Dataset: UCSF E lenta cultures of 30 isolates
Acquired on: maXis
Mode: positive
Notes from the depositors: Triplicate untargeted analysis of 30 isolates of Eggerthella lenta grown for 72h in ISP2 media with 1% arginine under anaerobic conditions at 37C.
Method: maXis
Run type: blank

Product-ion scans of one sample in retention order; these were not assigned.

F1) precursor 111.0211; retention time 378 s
strong (>30%): 88.0053 97.0096 98.0068 77.9989 78.9988 87.0061
medium (5-30%): 100.0147 107.0144 83.9968 79.9949

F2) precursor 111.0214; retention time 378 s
strong (>30%): 88.0057 87.0058 97.0104 79.0000 106.0148 98.0080 96.0098
medium (5-30%): 99.0149 107.0135 83.9975

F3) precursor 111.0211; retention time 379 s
strong (>30%): 88.0046 97.0103 78.9995
medium (5-30%): 98.0017 106.0158 87.0041 79.9970 96.0096 100.0143 89.0010

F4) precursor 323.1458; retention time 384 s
strong (>30%): 323.1461
medium (5-30%): 321.1753 173.0413 138.0438 321.1096 149.0628 151.0729 81.0682 113.0591 163.0734

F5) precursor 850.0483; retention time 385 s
strong (>30%): 808.0056 299.2567
medium (5-30%): 675.9811 850.0414 808.9986 528.9186 543.9625 441.0231 563.9704 491.3537

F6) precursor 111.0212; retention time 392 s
strong (>30%): 88.0049 97.0103
medium (5-30%): 100.0138 83.9998 106.0172 89.0070 98.0089 87.0042 99.0223 90.0714

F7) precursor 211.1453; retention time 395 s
strong (>30%): 211.1475
medium (5-30%): 86.0978 183.1489 138.1266 98.0639 187.0280 109.1017 99.0837 130.0586 153.0972

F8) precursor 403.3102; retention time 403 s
strong (>30%): 171.1392
medium (5-30%): 172.1455 123.0396 197.0848 99.0808 213.0457 119.0870 150.9692 138.0674 368.8243

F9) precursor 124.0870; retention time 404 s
strong (>30%): 124.0891
medium (5-30%): 115.9650 116.9750 93.0712 84.0442 84.9614 84.9388

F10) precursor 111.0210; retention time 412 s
strong (>30%): 97.0103 88.0047 78.9999 106.0156
medium (5-30%): 83.9960 79.9982 77.9989 98.0037 109.0204 93.0032

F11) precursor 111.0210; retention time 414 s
strong (>30%): 97.0108 88.0050 106.0159
medium (5-30%): 89.0019 98.0044 79.0005 109.0186 87.0042 100.0184 83.9985

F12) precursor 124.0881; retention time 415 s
strong (>30%): 124.0879
medium (5-30%): 115.9637 83.0621

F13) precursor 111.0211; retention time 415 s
strong (>30%): 97.0102 88.0049 106.0167
medium (5-30%): 89.0027 78.9993 98.0051 100.0153 107.0129 83.9972 78.0019

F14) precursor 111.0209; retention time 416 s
strong (>30%): 97.0102 88.0049
medium (5-30%): 89.0032 106.0153 98.0063 100.0143 107.0121 78.9996 83.9962
weak (<5%): 87.0055

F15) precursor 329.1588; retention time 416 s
strong (>30%): 329.1596
medium (5-30%): 98.0690 123.0464 115.0767 183.0674 183.1340 197.0790 195.1074 204.1412 149.0568

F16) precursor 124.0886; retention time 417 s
strong (>30%): 124.0890
medium (5-30%): 81.9374 116.9736 95.0851 101.9475
weak (<5%): 115.9620

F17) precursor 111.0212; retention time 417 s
strong (>30%): 97.0100 88.0051 106.0159 98.0070 78.9987
medium (5-30%): 89.0020 83.9973 100.0123 87.0068 109.0198

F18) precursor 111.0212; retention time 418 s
strong (>30%): 97.0106 88.0040 106.0153
medium (5-30%): 98.0079 78.9999 89.0027 87.0059 100.0138 83.9974 96.0104

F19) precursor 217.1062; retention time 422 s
strong (>30%): 217.1080
medium (5-30%): 124.0826 188.0846 120.0888 197.0025 173.0957

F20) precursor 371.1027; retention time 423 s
strong (>30%): 355.0736 285.0113 356.0736
medium (5-30%): 369.1854 250.9678 123.0410 147.0646 266.9992 268.9838 253.1028

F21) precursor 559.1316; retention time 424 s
strong (>30%): 559.1311
medium (5-30%): 123.0427 197.0805 283.0451 311.1534
weak (<5%): 227.0431 557.2769 97.0680 223.0914 225.0450

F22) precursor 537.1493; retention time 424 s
strong (>30%): 223.0616 355.0664 225.0417 285.0106 207.0317 371.1050 267.0014 356.0699 357.0693 248.9882

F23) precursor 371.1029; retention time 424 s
strong (>30%): 355.0727 285.0118 266.9992 357.0673 369.1815 356.0728
medium (5-30%): 287.0097 91.0581 286.0146 239.0940

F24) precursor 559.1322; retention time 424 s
strong (>30%): 559.1318
medium (5-30%): 197.0783
weak (<5%): 329.1656 101.0597 195.0350 345.1519 175.0335 325.1571 211.1026 223.0632

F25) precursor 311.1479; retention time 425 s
strong (>30%): 311.1454 309.1254 181.0871 137.0565 309.1646 237.1190 121.0636 97.1037 123.0427 179.0664

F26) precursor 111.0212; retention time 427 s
strong (>30%): 88.0052 97.0098 78.9988 106.0163 89.0019
medium (5-30%): 98.0043 83.9979 79.9966 101.0116 87.0064

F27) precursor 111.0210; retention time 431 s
strong (>30%): 97.0110 88.0048 106.0152
medium (5-30%): 78.9982 89.0034 98.0049 109.0214 84.9956 100.0121 83.9970

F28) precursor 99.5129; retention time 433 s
strong (>30%): 97.0081 88.0065 98.0093
medium (5-30%): 83.0877 96.0126 80.9750

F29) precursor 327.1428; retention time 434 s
strong (>30%): 197.0800 181.0939 255.1226 137.0577 165.0895 83.0094 171.9780 197.0500 238.8793 181.0533

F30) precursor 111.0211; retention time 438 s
strong (>30%): 97.0105 88.0047 106.0150
medium (5-30%): 78.9994 89.0020 98.0066 107.0151 100.0159 79.9968
weak (<5%): 101.0136

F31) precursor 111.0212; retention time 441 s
strong (>30%): 97.0100 88.0051 78.9998 106.0152
medium (5-30%): 98.0034 89.0024 79.9983 98.9620 107.0119 111.0194

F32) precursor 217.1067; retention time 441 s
strong (>30%): 217.1045
medium (5-30%): 135.9259 103.0134 179.9762 139.0520

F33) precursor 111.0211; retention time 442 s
strong (>30%): 97.0105 88.0053 106.0159
medium (5-30%): 100.0144 83.9977 78.9990 89.0047 98.0065 107.0121 93.0023

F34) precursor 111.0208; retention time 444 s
strong (>30%): 97.0106 88.0047 106.0155 78.9997
medium (5-30%): 100.0132 89.0018 79.9969 98.0025 107.0130 101.0108

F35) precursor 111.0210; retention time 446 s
strong (>30%): 88.0052 97.0105 98.0071 79.0000 106.0154
medium (5-30%): 100.0141 89.0018 98.9980 83.9971 109.0211

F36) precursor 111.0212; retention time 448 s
strong (>30%): 97.0107 88.0049 106.0151 78.9993
medium (5-30%): 98.0074 100.0164 89.0024 87.0043 79.9976 98.9659

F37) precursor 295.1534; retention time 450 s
strong (>30%): 237.1128 293.1429 195.0991 165.0882 265.0204 177.0943 191.1058 142.9739 225.0454 231.0197

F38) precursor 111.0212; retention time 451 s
strong (>30%): 88.0050 97.0108 106.0158
medium (5-30%): 79.0009 89.0032 98.0065 100.0142 107.0146 109.0197 79.9978

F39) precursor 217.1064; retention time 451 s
strong (>30%): 217.1054
medium (5-30%): 91.0547 99.0473 107.0861 81.0696 133.9353 136.0938 135.9069 199.1022
weak (<5%): 181.0809

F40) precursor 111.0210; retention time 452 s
strong (>30%): 97.0108 88.0048 78.9993
medium (5-30%): 106.0150 98.0061 100.0132 83.9977 93.0053 107.0154 79.9971

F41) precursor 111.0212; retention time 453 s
strong (>30%): 88.0049 97.0106
medium (5-30%): 78.9999 100.0148 89.0030 106.0161 98.0077 79.9976 107.0155 109.0202

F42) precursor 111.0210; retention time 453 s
strong (>30%): 88.0052 97.0106 106.0158 78.9997
medium (5-30%): 83.9973 89.0019 100.0146 98.0090 107.0159 109.0171

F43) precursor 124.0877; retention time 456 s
strong (>30%): 124.0890
medium (5-30%): 115.9643 116.9706 109.0394 112.9498 102.9578 84.9468
weak (<5%): 97.9536

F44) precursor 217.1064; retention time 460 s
strong (>30%): 217.1032
medium (5-30%): 109.1047 97.1021 151.9404 116.9797 113.0596 135.9271 175.0624 136.9270
weak (<5%): 202.0950

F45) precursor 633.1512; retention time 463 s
strong (>30%): 633.1505
medium (5-30%): 329.1595 123.0437 631.4471 181.0854 225.0417 355.0642 372.0972 631.3248
weak (<5%): 373.1015

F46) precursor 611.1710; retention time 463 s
strong (>30%): 355.0709 223.0656 356.0705 285.0103 609.3635 266.9998 149.0453 371.1006 225.0459 207.0346

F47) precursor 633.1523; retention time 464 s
strong (>30%): 633.1523
weak (<5%): 357.0699 631.3290 123.0419 225.0627 211.0947 373.1036 223.0667 311.1557 337.1248

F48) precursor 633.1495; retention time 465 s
strong (>30%): 633.1457
medium (5-30%): 373.0932 207.0366 631.3284 137.0624 184.0735 121.0698 177.0842 329.1598 136.0908

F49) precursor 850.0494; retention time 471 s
strong (>30%): 808.0045 809.0015
medium (5-30%): 123.0817 123.0419 164.9590 675.9868 317.9458 848.4241 383.2022 137.0592

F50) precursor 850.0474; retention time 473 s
strong (>30%): 807.9976
medium (5-30%): 459.2223 123.0432 209.0773 137.0603 299.2641 123.0827 246.9284 255.1216 347.1831

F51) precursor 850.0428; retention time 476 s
strong (>30%): 808.0056
medium (5-30%): 228.9120 809.0132 123.0809 675.9888 225.9282 195.0977 319.9427 299.9300 850.0446

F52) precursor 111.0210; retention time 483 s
strong (>30%): 88.0047 97.0105 106.0147
medium (5-30%): 98.0085 78.9989 83.9983 107.0143 100.0107 84.9961 93.0052

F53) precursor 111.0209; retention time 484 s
strong (>30%): 88.0049 97.0102 106.0153
medium (5-30%): 98.0060 100.0148 107.0130 79.0009 93.0033 89.0020 79.9981

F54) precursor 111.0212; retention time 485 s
strong (>30%): 97.0103 88.0045
medium (5-30%): 106.0152 78.9996 89.0022 109.0200 100.0134 83.9981 98.0024 107.0143

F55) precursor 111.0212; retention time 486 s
strong (>30%): 88.0048 97.0099 106.0153 98.0056 89.0029
medium (5-30%): 78.9990 100.0145 98.9976 109.0214 80.0004

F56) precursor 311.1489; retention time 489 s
strong (>30%): 309.1686 123.0458 311.1477 309.1396 181.0857 111.0801 137.0551 211.1008 233.1651 138.0674

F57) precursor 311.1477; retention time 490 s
strong (>30%): 123.0405 309.1327 181.0790 137.0590 95.0465 237.1134 309.1700 183.0650 80.0219 138.0639

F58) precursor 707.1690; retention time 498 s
strong (>30%): 707.1687
medium (5-30%): 123.0422 371.1079 225.0448 356.0735 430.0940 197.0766 267.0017
weak (<5%): 226.0450 431.0981

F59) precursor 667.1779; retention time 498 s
strong (>30%): 429.0927 359.0331 355.0706 225.0426
medium (5-30%): 431.0877 283.2651 149.0470 239.0948 221.0888 147.0663

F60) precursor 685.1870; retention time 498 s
strong (>30%): 355.0731 429.0897 285.0118 371.1018 265.0203 225.0440 299.0660 123.0440 266.9996 223.0678
